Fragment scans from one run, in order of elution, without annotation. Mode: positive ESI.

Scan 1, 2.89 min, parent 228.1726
peak_mz;rel_int
100.112;999
101.115;910
210.168;578
83.086;45
84.089;39

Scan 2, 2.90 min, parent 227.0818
peak_mz;rel_int
100.112;999
209.165;320
83.086;38

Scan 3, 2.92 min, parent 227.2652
peak_mz;rel_int
100.112;999
209.165;320
83.086;41

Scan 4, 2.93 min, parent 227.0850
peak_mz;rel_int
100.112;999
209.165;318
83.086;41

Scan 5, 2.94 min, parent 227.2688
peak_mz;rel_int
100.112;999
209.165;322
83.086;42

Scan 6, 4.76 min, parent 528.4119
peak_mz;rel_int
354.239;999
210.149;639
451.328;592
337.212;361
98.096;144
227.176;137
336.227;117
182.154;92
209.165;78
128.070;63
228.160;51
433.315;47

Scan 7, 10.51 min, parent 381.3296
peak_mz;rel_int
381.330;999
145.043;198
129.048;137
363.321;68
365.298;32
347.288;25
131.027;16
113.016;14
147.022;13
109.101;10
325.999;8
264.239;7
81.070;7
311.053;7

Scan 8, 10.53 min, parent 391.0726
peak_mz;rel_int
135.044;999
149.023;831
161.096;399
80.948;59
167.034;57
350.145;53
87.977;51
372.760;49
320.374;45
342.918;44

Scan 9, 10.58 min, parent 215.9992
peak_mz;rel_int
87.977;999
173.989;607
151.939;230
133.929;89

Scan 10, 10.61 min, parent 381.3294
peak_mz;rel_int
381.330;999
145.043;181
129.048;124
363.320;65
365.298;32
347.288;24
131.027;12
80.948;10
195.122;10
311.199;9
89.060;6
337.911;6

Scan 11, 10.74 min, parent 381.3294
peak_mz;rel_int
381.330;999
145.043;161
129.048;132
363.321;82
365.300;35
131.027;30
347.288;23
147.022;9
343.222;7
109.101;7
345.277;7
121.101;7
113.016;6
95.085;6
284.925;5

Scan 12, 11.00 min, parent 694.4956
peak_mz;rel_int
495.266;999
607.391;665
551.328;569
439.203;561
663.454;389
383.140;289
327.078;130

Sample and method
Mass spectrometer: Q Exactive
Study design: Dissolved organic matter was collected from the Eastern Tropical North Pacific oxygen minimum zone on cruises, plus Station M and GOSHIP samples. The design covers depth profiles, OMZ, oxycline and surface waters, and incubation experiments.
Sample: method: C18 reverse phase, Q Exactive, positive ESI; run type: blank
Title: Lab ETNP 2017 and 2018
Repository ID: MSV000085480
